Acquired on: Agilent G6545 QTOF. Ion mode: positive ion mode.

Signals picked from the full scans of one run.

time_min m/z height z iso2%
3.82 807.306 3.5e3 1 -
3.82 726.187 2.8e3 - -
3.83 418.280 1.5e4 1 -
3.83 686.208 1.0e4 1 14
3.83 153.055 4.0e3 - -
3.84 886.291 1.8e4 1 18
3.84 605.114 1.4e4 1 -
3.84 563.354 4.3e3 1 -
3.84 434.347 3.3e3 - -
3.84 778.255 3.3e3 1 -
3.84 627.095 3.2e3 1 -
3.85 878.253 8.9e3 1 26
3.86 399.199 5.5e3 1 -
3.86 214.917 2.9e3 - -
3.86 656.165 2.8e3 - -
3.87 577.369 1.6e4 1 6
3.87 666.239 5.6e3 1 19
3.87 671.194 5.2e3 - -
3.87 323.128 4.4e3 1 -
3.87 307.058 6.1e3 - -
3.88 634.134 6.2e3 - -
3.88 329.066 5.2e3 1 -
3.89 915.231 2.0e4 1 16
3.89 464.156 1.5e4 1 -
3.89 485.082 1.0e4 1 14
3.89 233.024 6.9e3 - -
3.89 466.102 5.8e3 2 -
3.89 448.270 4.3e3 1 -
3.89 251.029 4.2e3 - -
3.89 102.128 4.0e3 - -
3.89 147.044 3.9e3 - -
3.89 258.006 3.5e3 - -
3.89 501.048 3.1e3 - -
3.89 636.132 3.0e3 1 -
3.89 349.071 2.9e3 - -
3.90 123.044 1.7e4 1 -
3.90 446.121 1.1e4 - -
3.90 679.187 1.1e4 1 13
3.90 175.039 5.3e3 - -
3.90 323.025 4.4e3 - -
3.90 235.053 3.7e3 2 -
3.90 121.028 3.5e3 - -
3.91 502.301 6.3e3 1 -
3.91 717.126 6.0e3 1 -
3.91 508.095 6.0e3 2 -
3.91 1031.156 5.1e3 1 30
3.91 144.102 4.0e3 - -
3.92 623.271 8.3e3 1 -
3.92 999.214 6.7e3 1 30
3.92 1015.180 6.7e3 1 26
3.92 585.033 5.1e3 1 -
3.92 305.548 4.3e3 2 -
3.92 569.065 1.6e4 1 -
3.92 626.059 1.3e4 1 19
3.92 1083.200 1.3e4 1 53
3.92 601.077 6.8e3 1 -
3.92 610.087 6.2e3 1 -
3.92 550.087 4.9e3 2 -
3.92 1099.167 4.1e3 - -
3.92 509.103 3.4e3 - -
3.92 632.119 3.0e3 - -
3.93 1069.221 8.6e3 1 -
3.93 796.328 2.9e3 1 -
3.94 250.032 6.6e3 2 -
3.94 559.141 6.2e3 1 -
3.94 589.166 6.0e3 1 -
3.94 1013.193 4.5e3 1 -
3.95 768.335 9.9e3 1 16
3.95 278.045 7.6e3 2 -
3.95 340.154 6.7e3 1 -
3.95 550.220 5.0e3 1 37
3.95 612.171 4.8e3 1 -
3.95 325.038 4.7e3 - -
3.95 511.092 3.9e3 - -
3.95 515.028 2.9e3 - -
3.96 485.200 7.6e3 1 -
3.96 1031.200 5.7e3 1 54
3.96 635.125 3.7e3 - -
3.96 341.066 2.9e3 - -
3.97 294.040 1.8e4 2 -
3.97 139.039 1.4e4 - -
3.97 603.043 1.1e4 1 14
3.97 343.082 8.6e3 1 -
3.97 653.187 8.6e3 1 -
3.97 568.167 6.8e3 - -
3.97 499.061 5.4e3 1 -
3.97 548.116 4.8e3 - -
3.97 325.070 4.5e3 - -
3.97 568.099 4.1e3 2 -
3.97 367.081 3.7e3 - -
3.97 574.096 3.5e3 - -
3.97 604.236 8.6e3 - -
3.97 513.103 7.2e3 1 -
3.97 644.068 6.5e3 1 23
3.97 501.072 4.9e3 1 -
3.97 599.178 3.0e3 - -
3.98 594.195 1.5e4 1 -
3.98 499.121 4.0e3 - -
3.98 516.316 3.4e3 - -
3.98 515.116 3.4e3 - -
3.98 305.584 3.3e3 - -
3.98 355.118 3.3e3 - -
3.98 638.184 2.8e3 - -
3.98 670.122 2.8e3 - -
3.99 323.031 1.7e4 1 -
3.99 385.148 6.1e3 1 -
3.99 162.015 5.2e3 - -
3.99 505.134 4.1e3 - -
3.99 585.641 3.4e3 2 -
3.99 855.170 2.8e3 - -
4.00 461.200 4.6e3 - -
4.00 843.267 3.7e3 1 -
4.00 598.192 3.7e3 - -
4.00 415.159 3.1e3 - -
4.00 368.150 2.9e3 - -
4.01 621.216 5.8e3 - -
4.01 214.062 5.4e3 - -
4.01 346.998 4.0e3 - -
4.01 388.024 3.7e3 - -
4.01 631.067 3.7e3 - -
4.01 242.057 3.0e3 - -
4.02 213.055 8.8e3 - -
4.02 489.100 5.1e3 - -
4.02 532.312 1.4e4 1 14
4.02 253.050 1.2e4 - -
4.02 462.271 8.4e3 1 -
4.02 293.259 5.4e3 1 -
4.02 241.086 3.9e3 - -
4.02 108.021 3.3e3 - -
4.03 579.056 1.9e4 1 48
4.03 137.023 1.7e4 - -
4.03 198.067 1.3e4 1 -
4.03 237.055 1.0e4 1 -
4.03 118.041 8.4e3 - -
4.03 169.065 7.3e3 - -
4.03 136.015 5.7e3 - -
4.03 170.074 5.3e3 - -
4.03 133.065 5.1e3 - -
4.03 141.070 4.9e3 - -
4.03 115.054 4.9e3 - -
4.03 584.213 4.7e3 1 -
4.03 578.192 4.5e3 1 -
4.03 152.063 3.9e3 - -
4.03 473.147 2.8e3 1 -
4.04 495.127 1.8e4 1 6
4.04 562.195 1.4e4 1 8
4.04 620.082 1.2e4 1 46
4.04 628.169 7.7e3 1 -
4.04 181.065 6.0e3 - -
4.04 200.047 4.6e3 - -
4.04 1082.177 3.1e3 1 46
4.04 432.706 2.9e3 2 -
4.05 479.189 1.5e4 1 -
4.05 590.224 1.2e4 1 -
4.05 794.172 7.3e3 2 -
4.05 1095.181 6.3e3 1 63
4.05 291.064 6.2e3 - -
4.06 1086.176 5.8e3 - -
4.06 546.291 5.6e3 1 -
4.06 513.195 5.3e3 1 -
4.06 620.229 3.7e3 - -
4.06 639.206 3.0e3 - -
4.06 252.145 2.8e3 - -
4.06 622.221 2.8e3 1 -
4.07 587.098 1.9e4 - -
4.07 702.202 8.2e3 1 -
4.07 469.081 5.7e3 1 -
4.07 752.340 5.1e3 1 -
4.07 124.991 3.4e3 - -
4.07 235.045 3.1e3 - -
4.07 616.063 2.8e3 - -
4.07 605.235 1.9e4 1 9
4.07 201.007 1.2e4 - -
4.07 755.252 1.1e4 1 16
4.07 559.103 1.0e4 1 -
4.07 287.008 9.5e3 1 -
4.07 332.134 5.3e3 1 -
4.07 243.018 4.9e3 - -
4.07 182.997 3.2e3 - -
4.07 471.184 3.0e3 - -
4.08 612.302 1.9e4 1 10
4.08 627.150 4.5e3 - -
4.08 580.130 4.2e3 - -
4.08 483.185 3.9e3 - -
4.08 621.229 3.9e3 - -
4.08 1086.324 3.7e3 1 -
4.09 571.054 1.1e4 1 -
4.09 298.558 7.8e3 - -
4.09 635.124 7.8e3 1 -
4.09 632.270 7.2e3 1 -
4.09 110.975 4.5e3 - -
4.09 503.210 4.5e3 - -
4.09 485.054 4.2e3 - -
4.09 300.232 3.3e3 - -
4.09 379.166 3.2e3 - -
4.09 457.205 2.8e3 - -
4.10 380.150 1.0e4 1 -
4.10 883.263 6.2e3 1 18
4.10 657.357 6.0e3 1 -
4.10 297.076 5.7e3 - -
4.11 477.174 7.8e3 1 -
4.11 596.108 7.0e3 - -
4.11 618.140 5.2e3 1 21
4.11 1073.243 4.7e3 1 -
4.11 425.179 4.6e3 - -
4.12 557.127 1.4e4 1 -
4.12 371.047 7.1e3 - -
4.12 649.288 5.4e3 - -
4.12 561.100 4.9e3 1 -
4.12 594.201 3.4e3 1 -
4.12 638.183 2.8e3 - -
4.12 644.198 1.1e4 - -
4.12 158.072 6.1e3 - -
4.12 287.091 5.9e3 1 -
4.12 373.379 5.5e3 1 -
4.12 455.131 3.3e3 1 -
4.13 552.171 7.4e3 1 -
4.13 137.060 4.9e3 - -
4.13 875.294 3.4e3 1 43
4.13 535.144 3.0e3 - -
4.14 695.329 4.7e3 1 -
4.14 975.514 4.0e3 1 -
4.15 716.182 1.4e4 1 15
4.15 533.235 5.3e3 1 -
4.15 712.208 4.7e3 1 -
4.15 283.198 3.0e3 - -
4.15 162.974 3.0e3 - -
4.15 154.967 2.8e3 - -
4.15 101.950 2.8e3 - -
4.16 143.997 2.0e4 - -
4.16 520.348 5.3e3 1 -
4.16 230.890 4.1e3 - -
4.16 538.193 3.2e3 1 -
4.16 138.966 3.0e3 - -
4.16 368.149 8.5e3 1 -
4.16 564.189 6.6e3 1 16
4.16 122.071 5.3e3 - -
4.16 337.069 4.0e3 - -
4.16 179.991 3.9e3 - -
4.16 214.918 3.8e3 - -
4.16 104.959 3.5e3 - -
4.16 190.945 3.3e3 - -
4.17 143.040 9.4e3 - -
4.17 115.979 4.4e3 - -
4.17 529.167 4.4e3 1 -
4.17 561.117 4.1e3 - -
4.18 131.930 3.8e3 - -
4.18 524.212 3.1e3 - -
4.18 133.960 3.0e3 - -
4.19 128.020 4.0e3 - -
4.19 307.260 3.1e3 - -
4.20 258.065 7.3e3 2 -
4.20 146.980 6.3e3 - -
4.20 568.348 6.2e3 1 -
4.20 182.962 4.1e3 - -
4.20 501.136 2.8e3 - -
4.21 499.157 1.5e4 1 -
4.21 159.969 7.8e3 - -
4.21 135.081 7.3e3 - -
4.21 137.964 5.3e3 - -
4.21 661.186 4.9e3 1 -
4.21 515.125 4.5e3 - -
4.21 144.048 2.8e3 - -
4.21 161.052 2.8e3 - -
4.21 503.191 5.3e3 1 -
4.21 624.301 3.6e3 1 -
4.21 601.166 3.4e3 1 -
4.21 202.159 3.0e3 - -
4.22 482.275 9.0e3 1 -
4.22 158.962 5.7e3 - -
4.22 212.165 4.5e3 - -
4.23 586.195 6.8e3 1 -
4.23 252.157 5.6e3 - -
4.23 583.103 4.6e3 1 -
4.23 526.102 4.1e3 - -
4.23 186.008 3.8e3 - -
4.23 439.401 3.3e3 - -
4.23 300.232 3.2e3 - -
4.23 909.314 3.1e3 1 -
4.24 915.231 1.3e4 1 -
4.24 531.084 1.2e4 - -
4.24 469.110 9.1e3 1 -
4.24 577.118 7.3e3 1 -
4.24 243.043 6.5e3 2 -
4.24 399.199 6.4e3 1 -
4.24 651.253 6.0e3 1 -
4.24 1047.206 5.8e3 1 -
4.24 805.413 5.2e3 1 -
4.24 270.053 5.0e3 - -
4.24 931.200 4.3e3 1 -
4.24 917.217 4.3e3 1 -
4.24 615.240 4.1e3 - -
4.24 1033.220 3.5e3 1 -
4.25 617.060 1.4e4 1 16
4.25 563.139 1.4e4 1 9
4.25 357.097 1.1e4 1 -
4.25 1063.180 7.4e3 1 28
4.25 562.131 7.1e3 - -
4.25 314.078 5.9e3 - -
4.25 599.100 5.9e3 1 -
4.25 527.117 5.3e3 - -
4.25 265.112 4.2e3 - -
4.25 242.058 4.2e3 - -
4.25 329.066 3.6e3 - -
4.25 582.115 3.5e3 2 -
4.25 605.105 3.4e3 - -
4.25 607.104 3.4e3 1 -
4.25 195.066 2.8e3 - -
4.26 138.031 6.4e3 1 -
4.26 177.055 5.4e3 - -
4.26 339.088 3.0e3 - -
4.26 541.130 2.9e3 - -
4.27 569.121 1.6e4 1 -
4.27 509.163 9.1e3 1 -
4.27 297.168 4.8e3 - -
4.27 605.201 4.5e3 - -
4.27 673.206 4.3e3 1 -
4.27 755.253 4.3e3 1 -
4.27 567.110 3.7e3 - -
4.27 501.174 3.1e3 - -
4.28 559.109 1.5e4 - -
4.28 603.093 1.3e4 1 -
4.28 286.545 1.3e4 - -
4.28 483.185 9.0e3 1 -
4.28 672.193 6.1e3 - -
4.28 311.056 4.6e3 - -
4.28 883.264 3.3e3 - -
4.28 499.215 3.2e3 - -
4.28 656.202 3.2e3 1 -
4.29 576.207 1.1e4 1 -
4.29 639.207 9.6e3 1 -
4.29 812.397 9.2e3 1 -
4.29 480.244 8.3e3 1 -
4.29 560.095 5.9e3 2 -
4.29 725.241 5.0e3 1 -
4.29 253.050 3.6e3 - -
4.29 709.342 3.2e3 1 -
4.30 593.187 4.2e3 - -
4.30 810.676 3.8e3 2 -
4.30 119.050 3.4e3 - -
4.30 145.050 3.3e3 - -
4.30 213.054 3.1e3 - -
4.30 225.055 2.8e3 - -
4.31 578.188 1.7e4 1 -
4.31 351.087 1.5e4 1 41
4.31 255.066 1.4e4 1 -
4.31 656.291 8.8e3 1 -
4.31 127.040 8.3e3 - -
4.31 231.061 8.0e3 - -
4.31 377.087 6.9e3 1 -
4.31 162.032 6.6e3 - -
4.31 479.101 6.2e3 1 -
4.31 335.077 6.0e3 - -
4.31 189.055 6.0e3 - -
4.31 798.208 5.0e3 1 -
4.31 148.051 5.0e3 - -
4.31 393.097 4.7e3 1 -
4.31 727.155 3.9e3 - -
4.31 109.029 3.6e3 - -
4.31 1029.234 3.6e3 1 -
4.31 745.163 3.3e3 - -
4.31 676.260 3.2e3 1 -
4.31 197.060 3.2e3 - -
4.31 803.161 3.0e3 - -
4.31 739.396 2.8e3 - -
4.31 121.029 1.7e4 1 -
4.31 165.055 1.4e4 1 -
4.31 1082.276 9.9e3 1 -
4.31 511.121 9.3e3 1 -
4.31 134.037 6.6e3 - -
4.31 665.183 6.5e3 1 -
4.31 163.039 6.4e3 - -
4.31 594.183 6.3e3 1 -
4.31 257.081 5.0e3 - -
4.31 267.066 4.8e3 - -
4.31 227.071 4.6e3 - -
4.31 763.172 4.2e3 - -
4.31 137.024 4.1e3 - -
4.31 135.044 3.4e3 - -
4.31 239.071 3.4e3 - -
4.32 818.164 1.8e4 2 -
4.32 602.223 7.6e3 - -
4.32 831.248 5.9e3 1 -
4.32 661.287 5.5e3 1 -
4.32 1092.713 5.2e3 2 -
4.32 240.079 4.8e3 - -
4.32 588.230 4.6e3 - -
4.32 602.276 3.5e3 1 48
4.32 373.745 3.3e3 2 -
4.32 926.342 3.3e3 1 -
4.32 606.215 3.2e3 - -
4.32 159.029 3.2e3 - -
4.33 1084.225 1.8e4 2 -
4.33 826.151 8.5e3 2 -
4.33 323.023 7.0e3 - -
4.33 561.161 4.5e3 - -
4.33 810.175 3.7e3 1 -
4.33 574.265 2.7e3 - -
4.34 501.049 6.2e3 1 -
4.34 626.317 4.9e3 1 -
